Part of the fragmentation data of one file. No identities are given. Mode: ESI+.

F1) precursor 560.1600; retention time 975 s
541.285	100;
542.243	58;
217.080	38;
500.291	36;
412.165	29;
543.213	29;
485.240	25;
515.194	24;
413.089	23;
513.155	20;
439.242	20;
499.253	18;
524.254	16;
442.195	16;
431.181	16;
391.372	15;
476.054	15;
440.151	14;
398.460	13;
501.353	12;
347.229	12;
351.969	11;
380.066	11;
475.020	11;
404.137	11;
446.352	10;
397.320	10;
428.289	10;
443.479	10;
353.098	10;
516.262	9;
544.306	9;
549.783	9;
429.294	9;
469.090	9;
445.260	9

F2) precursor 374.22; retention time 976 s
355.163	100;
329.089	55;
356.173	29;
313.345	24;
357.237	22;
256.198	15;
246.063	12;
314.233	11;
331.199	11;
283.121	10;
261.743	8;
327.118	8;
216.181	8;
337.116	8;
330.208	7;
299.275	7;
258.244	6;
319.233	6;
215.203	6;
260.259	6;
314.882	6;
160.078	6;
140.174	6;
305.036	5;
211.181	5;
242.195	5;
232.214	5;
325.058	4;
275.150	4;
289.076	4;
351.323	4;
254.192	4;
273.075	4;
205.152	4;
240.087	4;
241.197	4

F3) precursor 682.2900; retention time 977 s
664.404	100;
663.235	94;
535.019	64;
534.217	44;
607.149	43;
597.949	36;
566.261	31;
591.098	30;
665.727	25;
620.507	24;
561.107	23;
536.102	20;
637.202	20;
596.607	20;
672.022	19;
545.039	18;
622.341	17;
593.010	17;
564.952	16;
265.899	15;
561.871	15;
582.801	14;
645.274	14;
639.101	14;
554.412	13;
552.500	13;
615.077	13;
638.239	13;
548.688	13;
621.199	13;
608.939	13;
634.977	13;
469.067	12;
528.225	12;
623.204	12;
474.136	12

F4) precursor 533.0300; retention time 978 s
514.193	100;
515.198	75;
488.208	25;
516.160	25;
403.145	22;
472.361	21;
261.949	21;
385.290	20;
369.734	19;
447.990	19;
412.271	18;
445.285	16;
404.141	16;
502.188	16;
486.227	14;
415.252	14;
156.088	14;
464.038	12;
417.258	12;
443.134	11;
367.133	11;
371.097	10;
523.513	10;
458.205	9;
459.513	9;
386.152	9;
347.030	9;
473.247	9;
474.438	7;
400.441	7;
522.816	7;
435.373	7;
363.029	7;
475.233	7;
376.331	7;
364.089	7

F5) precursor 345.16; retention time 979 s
326.148	100;
327.185	88;
264.225	57;
228.163	44;
196.903	31;
255.114	31;
156.089	30;
328.237	27;
262.044	22;
285.149	19;
284.149	19;
336.097	18;
335.147	17;
227.071	14;
246.094	13;
158.057	13;
140.162	13;
301.137	12;
213.107	12;
276.081	12;
300.260	11;
283.148	11;
299.222	10;
230.096	10;
157.069	10;
298.166	9;
308.116	9;
245.195	9;
175.224	9;
257.186	8;
231.224	7;
272.110	7;
256.001	7;
286.118	7;
199.179	7;
206.995	7

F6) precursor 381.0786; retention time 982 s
366.200	100;
202.095	90;
203.200	63;
365.251	49;
364.132	45;
156.153	33;
235.198	28;
314.015	26;
297.997	14;
339.285	13;
336.996	12;
315.128	10;
230.161	9;
268.315	9;
293.298	9;
323.140	9;
250.061	9;
347.210	9;
226.150	9;
322.298	8;
242.021	8;
275.921	8;
246.054	8;
316.053	8;
281.281	7;
216.158	7;
335.859	7;
294.192	7;
256.125	7;
295.194	6;
338.229	6;
236.067	6;
191.195	6;
214.123	6;
306.155	6;
118.159	5

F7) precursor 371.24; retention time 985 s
254.259	100;
118.084	19;
250.154	11;
353.157	10;
352.167	10;
192.080	5;
257.218	5;
354.176	5;
224.169	5;
361.247	3;
158.111	3;
235.156	3;
156.179	3;
326.350	3;
256.132	3;
303.260	2;
208.137	2;
324.119	2;
280.206	2;
240.260	2;
251.227	2;
216.109	2;
243.104	2;
242.194	2;
223.268	2;
272.090	2;
232.201	2;
282.121	1;
263.979	1;
253.222	1;
238.208	1;
246.003	1;
258.117	1;
197.119	1;
340.177	1;
363.416	1

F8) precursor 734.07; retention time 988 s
614.204	100;
715.401	54;
674.042	52;
716.341	47;
586.184	31;
543.232	23;
717.446	22;
659.981	21;
230.123	21;
673.152	20;
527.213	19;
613.484	19;
587.118	18;
391.145	17;
392.077	17;
649.013	15;
690.328	14;
572.292	13;
605.267	12;
687.682	12;
686.710	12;
714.685	12;
588.115	11;
619.365	10;
650.140	10;
528.131	10;
554.137	9;
617.280	9;
615.148	8;
618.451	8;
689.225	8;
604.166	8;
602.186	8;
512.183	7;
559.990	7;
698.061	7

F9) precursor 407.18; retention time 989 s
390.272	100;
372.184	20;
250.167	20;
391.349	11;
232.209	10;
348.157	7;
215.203	7;
233.191	5;
371.211	4;
388.279	4;
347.299	3;
330.284	2;
140.128	2;
373.256	2;
290.256	2;
175.105	2;
289.253	2;
274.254	2;
276.221	1;
226.128	1;
246.104	1;
251.261	1;
349.223	1;
180.133	1;
361.155	1;
156.155	1;
354.198	1;
148.166	1;
176.190	1

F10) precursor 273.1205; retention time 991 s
156.132	100;
157.146	91;
158.093	72;
256.279	15;
186.117	7;
228.041	5;
257.220	5;
265.222	4;
190.883	4;
206.964	3;
258.172	2;
175.194	2;
215.244	1;
266.226	1;
130.141	1;
140.131	1;
230.148	1;
146.184	1

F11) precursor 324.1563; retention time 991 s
306.158	100;
305.174	67;
307.233	45;
279.148	31;
156.160	30;
281.130	24;
235.192	22;
140.033	20;
261.165	20;
208.068	16;
209.094	14;
195.143	13;
251.088	12;
280.134	12;
252.236	11;
194.093	10;
277.196	10;
118.160	10;
288.257	9;
211.167	9;
293.065	9;
263.210	9;
193.121	9;
155.108	9;
296.282	8;
295.268	8;
174.147	8;
234.288	7;
264.092	7;
177.187	7;
180.157	7;
239.024	7;
278.225	7;
227.138	7;
143.133	6;
315.373	6

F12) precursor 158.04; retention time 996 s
114.140	100;
113.069	62;
112.082	19;
99.106	6;
114.964	4;
97.042	3

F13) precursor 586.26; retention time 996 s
568.202	100;
567.209	90;
424.292	35;
527.243	31;
470.293	28;
569.299	25;
438.398	20;
541.065	15;
549.150	14;
457.261	14;
466.271	14;
526.223	14;
542.377	13;
423.207	13;
454.448	13;
400.178	11;
417.040	11;
399.050	11;
550.178	11;
525.226	11;
382.355	11;
500.973	10;
416.090	10;
415.075	9;
420.253	9;
469.398	9;
439.331	9;
242.970	8;
468.195	7;
495.096	7;
398.028	7;
551.276	7;
465.369	6;
432.753	6;
393.321	6;
440.060	6

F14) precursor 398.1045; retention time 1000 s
379.192	100;
380.196	81;
207.164	40;
314.028	32;
381.187	24;
230.089	20;
353.162	19;
382.179	17;
330.090	14;
298.018	13;
308.242	13;
268.103	13;
241.194	12;
282.162	12;
283.253	12;
212.999	12;
338.187	11;
251.197	11;
337.122	11;
266.073	10;
269.171	10;
250.182	10;
284.210	10;
329.067	10;
352.236	8;
351.182	8;
307.169	8;
156.164	7;
270.127	7;
361.337	7;
354.152	7;
232.141	7;
367.009	7;
246.168	6;
362.348	6;
234.867	6

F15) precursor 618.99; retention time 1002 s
600.184	100;
601.154	75;
574.268	30;
535.065	22;
503.310	20;
415.159	20;
602.270	20;
572.192	18;
489.289	16;
534.245	15;
431.148	15;
589.032	14;
488.202	14;
587.917	14;
575.083	13;
557.861	13;
545.233	13;
456.206	13;
491.795	12;
528.192	12;
550.927	12;
472.160	12;
212.795	11;
490.394	11;
544.314	11;
465.155	10;
504.214	10;
458.424	10;
413.151	10;
603.034	9;
374.348	9;
487.203	8;
582.399	8;
559.030	8;
454.111	7;
530.258	7

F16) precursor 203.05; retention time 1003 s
142.032	100;
158.103	19;
112.025	10;
83.104	10;
143.093	8;
82.093	7;
183.175	6;
185.134	6;
157.134	4;
156.145	4;
192.031	4;
113.086	4;
186.136	3;
88.096	2;
159.151	2;
160.126	2;
174.029	2;
106.096	2;
182.026	1;
167.036	1;
140.109	1

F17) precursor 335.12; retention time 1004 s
317.127	100;
217.270	71;
316.133	56;
156.149	44;
261.908	37;
140.125	36;
267.095	28;
290.045	23;
325.939	21;
274.225	21;
275.176	21;
291.186	21;
199.201	20;
251.034	19;
318.091	17;
243.999	17;
250.124	16;
245.233	15;
202.243	14;
266.084	13;
247.132	12;
218.125	11;
289.160	11;
288.287	10;
325.080	10;
215.236	10;
206.134	9;
246.157	8;
273.218	8;
216.233	7;
203.176	7;
306.331	7;
299.216	7;
249.188	7;
214.181	6;
166.193	6

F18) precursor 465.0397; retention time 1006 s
447.199	100;
446.208	43;
448.224	10;
420.341	10;
405.201	6;
262.024	5;
305.243	5;
418.117	5;
303.308	4;
419.143	4;
396.080	4;
404.302	4;
380.060	3;
347.140	3;
140.149	3;
381.041	3;
156.202	3;
353.092	3;
317.159	3;
389.434	2;
456.249	2;
335.136	2;
374.049	2;
397.086	2;
429.173	2;
238.751	2;
428.348	2;
245.966	2;
455.149	2;
285.096	2;
344.231	2;
348.353	2;
434.190	2;
391.274	2;
342.261	2;
345.247	2

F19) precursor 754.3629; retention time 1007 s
736.346	100;
735.260	74;
670.043	34;
737.352	30;
634.128	30;
249.289	28;
709.403	26;
429.181	25;
624.436	20;
710.350	20;
412.185	19;
626.262	19;
692.744	19;
574.135	18;
531.571	18;
607.177	18;
636.360	18;
639.185	18;
693.623	16;
637.235	16;
568.120	16;
591.246	15;
581.681	14;
708.028	14;
625.402	13;
738.405	13;
573.328	13;
527.235	13;
717.984	12;
411.145	12;
593.109	12;
606.140	12;
620.159	12;
589.253	12;
706.962	12;
671.221	11

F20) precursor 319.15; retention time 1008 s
300.118	100;
301.128	72;
204.192	42;
302.250	28;
274.118	22;
259.246	22;
246.135	21;
147.171	20;
229.164	17;
272.135	14;
261.207	13;
129.160	13;
275.177	12;
201.221	12;
303.180	12;
283.283	12;
250.040	10;
282.190	9;
228.105	9;
260.266	8;
230.163	7;
171.157	7;
289.093	7;
247.179	6;
258.162	6;
202.136	6;
235.161	6;
273.049	5;
256.173	5;
156.164	5;
309.188	5;
276.143	5;
251.055	5;
113.074	4;
262.020	4;
187.108	4

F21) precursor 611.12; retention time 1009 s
592.226	100;
593.252	86;
448.466	30;
495.186	24;
421.179	23;
463.146	23;
525.938	21;
481.326	18;
594.324	18;
526.964	17;
563.646	17;
212.928	17;
482.289	17;
551.181	16;
447.483	16;
446.347	16;
565.757	16;
574.275	15;
520.255	15;
551.985	15;
327.968	15;
528.167	14;
542.280	14;
419.305	14;
366.246	14;
478.984	14;
566.564	14;
567.582	13;
407.206	13;
548.346	13;
543.188	13;
380.243	12;
550.128	12;
434.911	12;
445.244	12;
405.157	12

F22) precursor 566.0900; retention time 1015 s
547.261	100;
548.234	60;
445.247	19;
505.166	18;
481.055	15;
419.179	14;
446.112	13;
529.193	13;
224.130	12;
418.086	11;
521.300	11;
437.912	10;
543.214	9;
390.350	8;
549.126	8;
398.016	8;
530.396	7;
400.263	7;
519.232	7;
506.249	7;
520.402	7;
536.880	7;
522.183	7;
420.183	6;
534.970	6;
482.035	6;
403.665	6;
223.218	6;
436.256	6;
409.294	6;
455.098	6;
475.142	6;
448.099	6;
555.705	6;
397.022	6;
406.268	6

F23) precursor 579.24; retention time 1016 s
560.213	100;
561.165	87;
562.187	47;
448.177	24;
518.011	20;
465.262	19;
534.196	18;
416.246	18;
458.166	17;
476.574	16;
535.103	15;
463.192	14;
431.373	14;
548.358	14;
450.214	13;
464.048	13;
391.174	12;
519.211	12;
504.286	12;
494.984	12;
432.237	11;
449.415	11;
417.253	11;
494.266	11;
425.232	10;
549.220	10;
488.454	10;
296.130	9;
542.414	9;
462.045	9;
460.069	9;
334.331	9;
570.376	9;
404.214	9;
443.072	9;
445.263	8

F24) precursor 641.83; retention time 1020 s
623.263	100;
622.422	58;
624.281	48;
527.337	30;
526.279	30;
512.190	28;
581.007	28;
454.252	26;
596.284	26;
525.315	23;
509.859	20;
625.313	19;
557.101	19;
568.064	19;
494.159	19;
466.884	19;
493.278	19;
523.357	17;
597.331	17;
456.014	17;
567.057	16;
511.286	16;
551.418	15;
598.163	15;
550.308	14;
450.133	14;
581.935	14;
632.623	14;
479.240	13;
435.144	13;
524.530	13;
434.134	13;
460.543	11;
513.059	11;
486.239	11;
467.940	10

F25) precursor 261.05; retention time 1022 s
244.175	100;
243.134	97;
242.197	76;
129.128	56;
173.148	42;
193.038	20;
197.204	17;
172.164	16;
226.249	14;
217.083	12;
215.163	12;
140.133	11;
201.184	11;
171.157	11;
216.247	9;
189.206	8;
118.087	8;
200.140	8;
225.144	7;
132.091	7;
198.062	7;
124.986	6;
199.201	6;
191.161	5;
252.249	4;
194.058	4;
254.259	3;
175.144	3;
213.082	3;
245.223	3;
123.123	3;
203.121	3;
219.272	3;
218.132	2;
141.126	2;
144.093	2

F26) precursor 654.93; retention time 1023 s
637.236	100;
636.399	75;
468.872	52;
635.724	51;
638.328	45;
570.067	28;
594.152	25;
608.975	24;
579.891	24;
610.340	24;
463.175	20;
525.303	20;
540.306	18;
619.576	18;
498.236	17;
538.279	17;
446.961	17;
611.276	13;
578.711	13;
534.298	13;
507.220	13;
492.327	13;
618.679	13;
329.889	13;
509.482	12;
539.292	12;
453.278	12;
581.209	11;
401.948	11;
508.168	10;
502.294	10;
535.410	10;
393.161	10;
482.439	10;
623.528	10;
451.028	10

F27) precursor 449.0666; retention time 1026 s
402.989	100;
223.070	64;
381.055	52;
431.257	24;
430.234	14;
365.223	9;
432.234	6;
329.097	4;
156.144	4;
331.211	4;
163.158	4;
269.178	3;
264.153	2;
332.264	2;
246.036	2;
412.389	2;
261.943	2;
283.080	2;
364.358	2;
440.128	2;
242.142	2;
342.994	2;
330.258	2;
241.002	2;
413.307	2;
389.178	2;
302.284	1;
404.067	1;
287.118	1;
359.209	1;
414.168	1;
439.108	1;
293.171	1;
320.162	1

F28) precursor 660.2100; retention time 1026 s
642.252	100;
641.187	80;
261.995	45;
599.196	39;
643.260	36;
544.224	33;
453.089	31;
543.246	23;
591.021	22;
513.211	19;
530.275	18;
497.139	16;
545.169	16;
575.795	16;
452.238	14;
466.795	14;
437.255	14;
469.243	13;
512.358	13;
623.350	12;
560.912	12;
617.295	12;
542.607	12;
541.310	11;
615.488	11;
585.434	11;
570.216	10;
528.330	10;
540.268	10;
546.231	10;
575.062	9;
454.164	9;
491.113	9;
538.879	9;
445.236	9;
456.075	9

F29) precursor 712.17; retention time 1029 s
693.388	100;
694.166	90;
692.702	74;
592.246	66;
591.239	53;
695.202	52;
650.866	40;
652.138	34;
597.180	33;
582.172	32;
593.160	31;
527.356	31;
429.175	27;
565.243	27;
564.429	27;
583.229	26;
668.272	26;
543.218	25;
666.230	25;
563.550	25;
667.212	24;
369.103	20;
596.100	19;
567.261	16;
505.186	16;
581.159	16;
637.082	15;
639.029	15;
594.315	15;
490.224	15;
489.157	15;
524.443	14;
517.262	14;
598.271	13;
595.228	13;
430.211	13

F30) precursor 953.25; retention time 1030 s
937.410	100;
935.362	71;
934.164	55;
611.172	49;
448.164	46;
893.317	40;
609.537	35;
447.252	34;
891.419	34;
835.389	33;
449.243	28;
806.348	26;
791.266	26;
832.330	25;
936.338	25;
916.398	22;
909.252	21;
772.773	20;
807.303	20;
910.229	20;
905.990	19;
836.349	19;
834.058	18;
819.766	18;
689.116	18;
908.072	18;
787.945	18;
822.656	17;
879.243	17;
839.229	16;
771.917	16;
820.849	15;
610.315	15;
745.105	15;
705.296	15;
865.172	14

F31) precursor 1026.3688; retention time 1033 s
1008.197	100;
1007.365	70;
879.184	60;
854.066	51;
858.848	49;
965.864	45;
1009.486	44;
907.791	42;
981.315	39;
967.004	39;
522.093	38;
983.632	37;
1008.814	37;
937.307	36;
982.792	34;
702.178	34;
905.076	33;
959.231	32;
987.126	31;
826.350	31;
856.089	30;
991.316	30;
683.077	29;
940.825	28;
840.195	28;
988.641	28;
950.554	28;
952.422	27;
845.399	27;
874.882	26;
913.524	25;
824.482	25;
898.948	24;
989.612	24;
504.015	24;
977.299	24

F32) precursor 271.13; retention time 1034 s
182.177	100;
200.090	63;
253.202	40;
211.156	32;
225.126	14;
254.185	11;
156.201	7;
212.166	6;
136.077	6;
207.212	6;
210.157	5;
165.208	5;
252.164	5;
228.225	4;
224.059	3;
227.255	3;
237.265	2;
121.139	2;
140.173	1;
164.146	1;
194.161	1;
195.154	1

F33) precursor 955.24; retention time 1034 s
937.353	100;
938.369	55;
936.274	52;
612.136	26;
893.974	26;
837.267	22;
909.328	19;
935.317	18;
613.045	18;
791.295	16;
939.580	15;
907.640	14;
788.394	13;
749.481	13;
892.676	13;
894.900	12;
833.725	12;
794.845	12;
781.912	12;
834.972	12;
808.387	12;
910.454	11;
880.356	11;
918.239	11;
836.165	11;
895.862	10;
879.411	10;
747.573	10;
924.882	9;
865.422	9;
798.090	9;
793.182	9;
807.446	9;
826.186	9;
786.376	9;
839.186	9

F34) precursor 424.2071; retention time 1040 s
408.233	100;
251.227	63;
407.220	52;
250.226	45;
233.216	18;
409.222	16;
232.207	13;
372.231	9;
391.227	6;
390.213	6;
252.229	5;
176.213	3;
373.256	3;
234.207	3;
349.294	2;
149.177	1;
177.230	1;
392.250	1

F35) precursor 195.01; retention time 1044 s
177.181	100;
178.210	100;
185.789	89;
132.128	56;
167.137	49;
186.827	32;
174.113	31;
102.097	27;
152.171	24;
153.025	15;
163.913	14;
125.124	12;
162.851	10;
120.114	9;
182.939	9;
137.178	9;
110.116	8;
114.129	7;
79.922	6;
159.930	6;
158.999	6;
180.176	5;
133.136	5;
183.886	5;
81.030	5

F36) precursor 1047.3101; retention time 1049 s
1028.312	100;
543.144	99;
891.989	54;
723.590	52;
1029.621	47;
974.106	43;
840.055	41;
856.937	40;
1017.978	40;
802.609	37;
975.392	36;
611.285	34;
932.315	29;
959.172	28;
838.820	27;
694.425	27;
876.205	27;
964.861	27;
988.555	27;
1000.300	26;
1030.741	25;
817.824	24;
709.705	23;
829.250	23;
875.524	23;
971.965	23;
1027.510	23;
916.634	22;
803.515	21;
986.813	20;
868.337	20;
781.132	20;
639.710	20;
744.766	20;
446.337	19;
836.005	19

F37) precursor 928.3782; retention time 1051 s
910.420	100;
424.229	75;
585.056	59;
909.333	58;
504.221	57;
586.175	49;
911.511	48;
781.289	41;
867.505	37;
813.395	32;
853.307	31;
780.067	28;
742.358	27;
892.281	27;
884.368	26;
543.248	25;
633.310	25;
866.660	25;
423.055	25;
885.094	25;
808.285	24;
807.415	24;
868.328	22;
721.255	22;
796.460	21;
766.216	21;
844.312	21;
838.082	20;
812.217	20;
881.255	19;
527.303	19;
802.249	18;
702.987	18;
861.509	18;
810.343	17;
893.317	17

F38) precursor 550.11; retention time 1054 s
208.086	100;
207.031	77;
531.168	62;
532.275	54;
430.174	33;
429.096	32;
419.207	26;
533.215	24;
502.888	20;
490.142	19;
402.159	17;
489.201	17;
465.071	14;
459.948	13;
370.097	13;
505.190	13;
421.215	12;
480.854	11;
401.238	11;
513.135	11;
459.170	11;
436.397	11;
420.142	11;
504.189	10;
432.161	10;
434.262	9;
369.129	9;
514.227	8;
465.992	8;
437.226	8;
435.275	8;
506.247	8;
388.249	8;
387.331	8;
433.313	7;
417.265	7

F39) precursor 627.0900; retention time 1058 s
608.260	100;
609.227	89;
582.230	32;
464.257	28;
610.262	27;
479.177	26;
465.247	21;
461.216	17;
566.143	16;
506.245	16;
421.072	16;
511.291	15;
567.177	15;
437.304	15;
583.222	14;
383.071	14;
480.209	13;
245.877	13;
497.331	13;
617.565	13;
542.152	12;
591.176	11;
512.235	11;
596.253	11;
510.299	11;
419.157	11;
431.136	11;
467.191	10;
447.227	10;
456.074	10;
457.168	10;
403.478	10;
498.306	9;
564.380	9;
558.017	9;
528.284	9

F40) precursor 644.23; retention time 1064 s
625.224	100;
626.157	83;
437.020	51;
627.094	42;
528.333	38;
246.114	36;
453.069	29;
515.375	26;
583.163	23;
421.134	23;
599.151	22;
529.217	22;
584.201	22;
514.281	21;
530.376	20;
553.181	17;
523.043	17;
581.278	16;
496.515	16;
608.487	16;
585.306	15;
483.181	15;
497.337	14;
469.139	14;
262.044	14;
440.213	14;
525.233	13;
481.325	12;
569.252	12;
480.496	12;
482.251	12;
582.525	11;
613.211	11;
600.185	10;
570.399	10;
512.302	10

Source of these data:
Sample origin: Bacillus
Mass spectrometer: LTQ FT
Method: nanoDESI LTQ FT
Material: bacterial colony
Data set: MS/MS networking guided analysis of molecule and gene cluster families - Figure 1
Repository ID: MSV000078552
